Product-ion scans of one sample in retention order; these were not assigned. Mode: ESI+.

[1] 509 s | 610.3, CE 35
peak 195.1 184
peak 365.2 136
peak 368.1 122
peak 397.2 932
peak 398.2 767
peak 436.2 139
peak 448.2 999
peak 449.3 746
peak 577.2 170
peak 578.2 276

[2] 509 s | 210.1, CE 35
peak 175.0 71
peak 193.0 999

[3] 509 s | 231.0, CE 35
peak 129.2 427
peak 167.1 356
peak 185.2 342
peak 187.1 152
peak 189.2 238
peak 199.2 153
peak 203.1 207
peak 212.1 222
peak 213.2 999
peak 214.4 374

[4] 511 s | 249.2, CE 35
peak 101.1 76
peak 115.1 345
peak 117.2 155
peak 132.1 51
peak 172.6 247
peak 173.2 999
peak 174.9 132
peak 189.2 66
peak 231.0 221
peak 234.0 50

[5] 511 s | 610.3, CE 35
peak 195.1 130
peak 366.2 123
peak 369.2 84
peak 397.2 463
peak 398.2 999
peak 436.2 86
peak 437.2 125
peak 448.3 539
peak 449.2 879
peak 578.3 383

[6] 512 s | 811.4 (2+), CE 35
peak 666.3 145
peak 679.7 128
peak 680.5 583
peak 723.0 164
peak 736.8 999
peak 737.4 343
peak 788.4 205
peak 793.6 115
peak 1164.5 88
peak 1165.5 178

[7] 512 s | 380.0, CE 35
peak 311.9 999

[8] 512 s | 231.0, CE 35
peak 109.2 253
peak 159.1 252
peak 171.2 216
peak 184.5 340
peak 187.0 279
peak 195.0 213
peak 202.4 393
peak 212.4 622
peak 213.2 999
peak 214.1 620

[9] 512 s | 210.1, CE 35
peak 175.2 63
peak 192.9 999

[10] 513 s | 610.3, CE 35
peak 195.1 129
peak 365.2 75
peak 366.2 95
peak 369.3 102
peak 397.2 460
peak 398.2 926
peak 437.2 118
peak 448.2 567
peak 449.2 999
peak 578.2 391

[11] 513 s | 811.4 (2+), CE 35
peak 666.2 108
peak 679.9 110
peak 680.5 359
peak 722.7 105
peak 736.9 999
peak 788.5 147
peak 793.7 85
peak 1164.5 69
peak 1165.6 139
peak 1222.5 64

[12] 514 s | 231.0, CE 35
peak 160.2 136
peak 184.2 256
peak 185.3 112
peak 187.2 244
peak 201.2 101
peak 202.1 132
peak 203.1 317
peak 210.6 209
peak 213.1 999
peak 221.8 255

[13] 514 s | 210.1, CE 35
peak 175.0 62
peak 193.0 999

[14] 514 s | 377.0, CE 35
peak 308.1 392
peak 309.0 999

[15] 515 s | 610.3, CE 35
peak 195.2 143
peak 365.2 89
peak 366.3 139
peak 397.2 516
peak 398.3 889
peak 436.2 85
peak 437.3 105
peak 448.2 511
peak 449.3 999
peak 578.3 341

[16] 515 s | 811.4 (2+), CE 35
peak 666.1 140
peak 680.1 489
peak 680.9 78
peak 722.7 119
peak 736.7 999
peak 737.4 217
peak 788.2 150
peak 793.5 97
peak 1164.5 102
peak 1165.5 137

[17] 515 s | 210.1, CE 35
peak 175.1 69
peak 192.4 145
peak 193.1 999

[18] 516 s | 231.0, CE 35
peak 178.3 488
peak 187.1 474
peak 189.9 353
peak 195.0 311
peak 199.3 367
peak 203.0 431
peak 212.4 540
peak 213.1 999
peak 214.1 372
peak 215.4 335

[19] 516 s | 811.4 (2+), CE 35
peak 666.2 145
peak 679.8 136
peak 680.4 587
peak 722.8 136
peak 736.7 999
peak 737.4 306
peak 788.5 244
peak 1066.5 103
peak 1164.5 98
peak 1165.6 215

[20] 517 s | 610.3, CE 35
peak 195.1 180
peak 365.3 96
peak 366.3 142
peak 397.2 659
peak 398.2 999
peak 437.1 97
peak 448.2 646
peak 449.2 939
peak 577.4 111
peak 578.3 321

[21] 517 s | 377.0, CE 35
peak 308.0 334
peak 309.0 999

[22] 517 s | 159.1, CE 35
peak 97.2 25
peak 117.3 31
peak 131.1 45
peak 136.1 74
peak 138.5 87
peak 141.1 999
peak 147.0 25
peak 150.1 56

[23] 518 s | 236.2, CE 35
peak 86.3 999
peak 87.3 135
peak 166.2 36

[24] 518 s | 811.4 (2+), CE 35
peak 666.2 103
peak 680.2 428
peak 680.9 94
peak 722.7 125
peak 736.3 153
peak 737.0 999
peak 788.5 172
peak 793.7 74
peak 1164.6 85
peak 1165.6 138

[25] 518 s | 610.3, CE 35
peak 195.2 204
peak 365.2 111
peak 366.2 123
peak 397.2 765
peak 398.3 999
peak 437.1 120
peak 448.2 773
peak 449.3 980
peak 577.2 120
peak 578.2 372

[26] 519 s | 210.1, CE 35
peak 175.2 54
peak 192.9 999

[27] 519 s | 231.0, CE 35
peak 129.2 154
peak 185.1 224
peak 187.1 193
peak 195.2 87
peak 198.8 93
peak 201.4 291
peak 203.1 320
peak 212.1 528
peak 213.1 999
peak 214.2 302

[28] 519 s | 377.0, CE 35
peak 308.0 372
peak 309.0 999

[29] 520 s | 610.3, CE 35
peak 195.1 211
peak 366.2 157
peak 368.2 109
peak 397.2 811
peak 398.3 999
peak 436.3 147
peak 437.2 105
peak 448.2 876
peak 449.2 982
peak 578.2 339

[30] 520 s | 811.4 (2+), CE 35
peak 666.3 211
peak 680.2 429
peak 680.9 205
peak 723.1 188
peak 736.7 999
peak 737.5 444
peak 788.4 298
peak 1066.5 109
peak 1164.6 107
peak 1165.5 181

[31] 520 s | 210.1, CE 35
peak 175.1 65
peak 193.0 999

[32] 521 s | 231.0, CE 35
peak 130.3 149
peak 166.3 141
peak 169.2 140
peak 171.2 209
peak 185.1 364
peak 199.2 172
peak 203.1 140
peak 212.1 222
peak 213.1 999
peak 221.8 186

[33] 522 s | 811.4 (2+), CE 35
peak 666.4 120
peak 680.2 614
peak 681.0 131
peak 722.9 162
peak 736.7 999
peak 737.4 407
peak 788.5 207
peak 793.7 126
peak 1164.5 118
peak 1165.6 218

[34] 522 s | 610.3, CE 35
peak 195.2 192
peak 365.2 114
peak 366.2 139
peak 397.2 771
peak 398.2 999
peak 436.3 145
peak 448.2 884
peak 449.2 954
peak 577.3 128
peak 578.2 350

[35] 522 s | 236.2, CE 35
peak 86.3 999
peak 87.3 120
peak 166.2 34

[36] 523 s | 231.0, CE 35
peak 129.2 361
peak 169.1 348
peak 171.2 366
peak 185.1 857
peak 187.0 317
peak 189.1 356
peak 199.3 389
peak 203.0 656
peak 212.1 367
peak 213.0 999

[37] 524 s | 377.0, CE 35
peak 308.0 308
peak 309.1 999

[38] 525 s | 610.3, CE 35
peak 195.1 188
peak 236.3 90
peak 366.2 137
peak 369.2 109
peak 397.2 559
peak 398.2 999
peak 437.2 144
peak 448.2 560
peak 449.3 996
peak 578.3 349

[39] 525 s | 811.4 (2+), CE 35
peak 666.2 159
peak 680.2 531
peak 680.9 178
peak 723.0 160
peak 736.7 999
peak 737.4 306
peak 788.4 229
peak 1164.6 109
peak 1165.5 187
peak 1222.6 96

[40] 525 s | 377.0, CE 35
peak 307.9 331
peak 309.0 999

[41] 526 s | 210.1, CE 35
peak 175.0 61
peak 192.9 999

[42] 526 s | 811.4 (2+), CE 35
peak 666.2 132
peak 680.2 524
peak 681.0 99
peak 722.8 140
peak 736.7 999
peak 737.5 281
peak 788.5 220
peak 793.7 128
peak 1165.5 186
peak 1222.5 90

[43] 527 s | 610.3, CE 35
peak 195.1 189
peak 366.2 147
peak 368.2 117
peak 397.2 598
peak 398.3 958
peak 436.2 99
peak 437.2 106
peak 448.2 712
peak 449.2 999
peak 578.2 357

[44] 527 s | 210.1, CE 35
peak 175.1 60
peak 193.0 999

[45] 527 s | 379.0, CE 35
peak 310.0 295
peak 311.0 999

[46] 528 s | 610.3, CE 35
peak 195.2 154
peak 365.3 114
peak 366.2 124
peak 397.2 627
peak 398.3 999
peak 436.2 114
peak 437.3 106
peak 448.1 570
peak 449.2 984
peak 578.3 362

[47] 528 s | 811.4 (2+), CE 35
peak 666.2 112
peak 680.2 482
peak 681.0 142
peak 722.9 143
peak 736.3 162
peak 737.0 999
peak 788.4 191
peak 793.6 128
peak 1164.6 61
peak 1165.5 170

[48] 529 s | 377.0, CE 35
peak 308.0 323
peak 309.0 999

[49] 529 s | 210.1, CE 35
peak 175.2 44
peak 193.0 999

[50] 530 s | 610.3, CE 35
peak 195.2 128
peak 366.3 133
peak 369.3 99
peak 397.3 558
peak 398.2 890
peak 436.1 108
peak 437.2 117
peak 448.3 611
peak 449.2 999
peak 578.3 355

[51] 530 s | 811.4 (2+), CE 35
peak 666.5 125
peak 680.2 626
peak 681.0 153
peak 722.9 206
peak 736.7 999
peak 737.4 352
peak 788.5 186
peak 793.6 132
peak 1165.5 198
peak 1222.5 91

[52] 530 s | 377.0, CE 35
peak 308.0 326
peak 309.0 999

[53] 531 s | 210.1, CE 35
peak 175.0 63
peak 192.9 999

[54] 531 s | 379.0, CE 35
peak 310.0 306
peak 311.0 999

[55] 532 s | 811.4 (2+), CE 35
peak 666.3 171
peak 680.2 632
peak 681.0 148
peak 723.0 221
peak 736.7 999
peak 737.5 368
peak 788.6 263
peak 1164.5 97
peak 1165.5 217
peak 1222.6 84

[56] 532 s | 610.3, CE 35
peak 195.1 148
peak 236.1 77
peak 366.3 95
peak 369.3 112
peak 397.2 400
peak 398.2 999
peak 437.2 126
peak 448.3 518
peak 449.2 861
peak 578.4 282

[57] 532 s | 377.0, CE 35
peak 308.1 459
peak 309.0 999

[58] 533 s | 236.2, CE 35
peak 86.3 999
peak 87.3 126
peak 166.2 38

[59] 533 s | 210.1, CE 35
peak 175.1 64
peak 192.9 999

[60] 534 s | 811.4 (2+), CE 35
peak 666.2 180
peak 680.4 701
peak 722.9 207
peak 736.8 999
peak 737.5 373
peak 788.2 173
peak 793.6 111
peak 1066.5 91
peak 1164.4 87
peak 1165.5 175

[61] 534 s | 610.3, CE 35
peak 195.1 129
peak 196.1 68
peak 366.3 122
peak 369.1 67
peak 397.3 566
peak 398.3 999
peak 437.1 125
peak 448.3 525
peak 449.2 952
peak 578.2 330

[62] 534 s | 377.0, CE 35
peak 308.0 333
peak 309.0 999

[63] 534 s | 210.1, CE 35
peak 175.0 64
peak 192.9 999

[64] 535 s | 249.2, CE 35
peak 101.2 110
peak 114.4 52
peak 115.1 280
peak 117.3 78
peak 132.2 83
peak 172.6 335
peak 173.3 999
peak 174.9 77
peak 231.0 176
peak 234.2 58

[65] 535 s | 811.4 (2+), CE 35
peak 666.2 133
peak 679.8 76
peak 680.6 521
peak 723.1 129
peak 736.3 123
peak 737.0 999
peak 788.5 229
peak 794.1 93
peak 1066.5 87
peak 1165.5 173

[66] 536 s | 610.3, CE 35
peak 195.2 173
peak 366.2 194
peak 369.3 126
peak 397.2 479
peak 398.2 999
peak 436.3 83
peak 437.2 134
peak 448.3 582
peak 449.2 985
peak 578.4 298

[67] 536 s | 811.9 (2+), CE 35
peak 666.9 175
peak 680.1 286
peak 680.9 472
peak 723.3 86
peak 736.8 485
peak 737.5 999
peak 788.8 206
peak 794.1 122
peak 1165.6 117
peak 1166.5 176

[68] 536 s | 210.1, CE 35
peak 175.0 66
peak 192.9 999

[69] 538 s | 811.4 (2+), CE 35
peak 666.4 175
peak 680.2 487
peak 681.0 149
peak 723.1 144
peak 736.8 999
peak 737.5 387
peak 788.4 231
peak 1066.4 73
peak 1164.5 77
peak 1165.5 203

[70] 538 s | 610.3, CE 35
peak 195.2 163
peak 366.2 148
peak 369.3 104
peak 397.3 474
peak 398.2 999
peak 436.2 97
peak 437.1 148
peak 448.2 547
peak 449.2 986
peak 578.2 328

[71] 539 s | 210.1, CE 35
peak 175.0 56
peak 192.9 999

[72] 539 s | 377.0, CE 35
peak 308.0 287
peak 309.1 999

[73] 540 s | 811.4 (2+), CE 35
peak 666.2 110
peak 680.3 524
peak 722.8 143
peak 736.9 999
peak 788.4 191
peak 1066.4 70
peak 1164.5 69
peak 1165.5 119
peak 1166.6 63
peak 1222.5 73

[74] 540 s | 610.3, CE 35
peak 195.1 147
peak 365.2 94
peak 366.2 120
peak 369.3 87
peak 397.3 520
peak 398.3 965
peak 437.1 99
peak 448.1 453
peak 449.2 999
peak 578.3 326

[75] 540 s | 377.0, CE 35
peak 308.0 335
peak 309.0 999

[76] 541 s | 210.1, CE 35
peak 175.0 63
peak 192.9 999

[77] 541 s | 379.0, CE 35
peak 310.0 334
peak 310.9 999

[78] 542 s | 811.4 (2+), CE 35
peak 666.4 134
peak 680.3 453
peak 681.0 167
peak 722.8 94
peak 736.8 999
peak 737.4 291
peak 788.2 198
peak 793.6 97
peak 1164.5 74
peak 1165.5 190

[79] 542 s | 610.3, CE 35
peak 195.1 157
peak 366.3 85
peak 369.2 94
peak 397.2 527
peak 398.2 929
peak 436.2 79
peak 437.1 131
peak 448.2 494
peak 449.2 999
peak 578.2 415

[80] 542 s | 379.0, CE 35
peak 310.0 279
peak 311.0 999

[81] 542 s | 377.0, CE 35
peak 308.0 367
peak 309.0 999

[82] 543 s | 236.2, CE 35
peak 86.3 999
peak 87.3 130
peak 166.1 37

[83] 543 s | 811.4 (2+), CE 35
peak 666.4 166
peak 680.2 456
peak 680.9 129
peak 722.7 74
peak 736.9 999
peak 788.5 197
peak 793.7 102
peak 1164.5 93
peak 1165.5 174
peak 1222.5 66

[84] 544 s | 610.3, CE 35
peak 195.1 147
peak 366.2 117
peak 368.2 97
peak 397.2 598
peak 398.3 999
peak 436.2 95
peak 437.2 134
peak 448.3 671
peak 449.2 938
peak 578.2 345

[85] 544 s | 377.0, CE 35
peak 308.0 282
peak 309.0 999

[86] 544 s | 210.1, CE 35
peak 175.0 60
peak 192.9 999

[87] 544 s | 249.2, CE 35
peak 86.3 55
peak 114.6 188
peak 115.3 264
peak 117.2 99
peak 132.3 96
peak 172.4 140
peak 173.1 999
peak 189.0 70
peak 193.3 58
peak 231.0 223

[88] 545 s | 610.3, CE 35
peak 195.1 176
peak 365.3 91
peak 366.3 144
peak 369.3 97
peak 397.2 524
peak 398.2 938
peak 437.2 127
peak 448.2 472
peak 449.2 999
peak 578.3 357

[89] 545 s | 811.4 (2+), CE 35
peak 666.5 174
peak 680.4 733
peak 722.8 166
peak 736.8 999
peak 737.4 368
peak 788.3 121
peak 789.0 96
peak 793.6 94
peak 1164.6 78
peak 1165.6 179

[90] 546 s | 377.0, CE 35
peak 308.0 302
peak 309.0 999

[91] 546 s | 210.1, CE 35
peak 175.1 62
peak 193.0 999

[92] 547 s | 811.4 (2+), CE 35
peak 666.3 149
peak 680.2 577
peak 681.0 114
peak 722.9 175
peak 736.7 999
peak 737.4 266
peak 788.4 171
peak 793.5 93
peak 1164.6 125
peak 1165.5 187

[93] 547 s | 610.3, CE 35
peak 195.2 173
peak 365.2 119
peak 366.2 154
peak 397.2 844
peak 398.2 983
peak 436.2 93
peak 437.1 128
peak 448.2 751
peak 449.2 999
peak 578.2 347

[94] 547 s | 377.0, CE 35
peak 308.0 309
peak 309.0 999

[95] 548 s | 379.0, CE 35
peak 310.0 313
peak 310.9 999

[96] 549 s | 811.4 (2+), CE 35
peak 666.2 132
peak 680.2 532
peak 680.9 142
peak 722.7 131
peak 736.7 999
peak 737.4 274
peak 788.2 163
peak 788.9 93
peak 1164.5 96
peak 1165.5 177

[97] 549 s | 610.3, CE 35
peak 195.1 121
peak 365.2 72
peak 366.2 97
peak 369.3 93
peak 397.3 451
peak 398.3 909
peak 437.2 98
peak 448.2 471
peak 449.3 999
peak 578.3 272

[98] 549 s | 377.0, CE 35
peak 308.0 346
peak 309.0 999

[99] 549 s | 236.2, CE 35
peak 86.3 999
peak 87.4 111
peak 166.2 39

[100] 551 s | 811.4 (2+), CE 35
peak 666.3 219
peak 680.3 405
peak 680.9 146
peak 722.9 108
peak 736.8 999
peak 737.5 346
peak 788.5 258
peak 793.6 104
peak 1066.4 108
peak 1165.5 187

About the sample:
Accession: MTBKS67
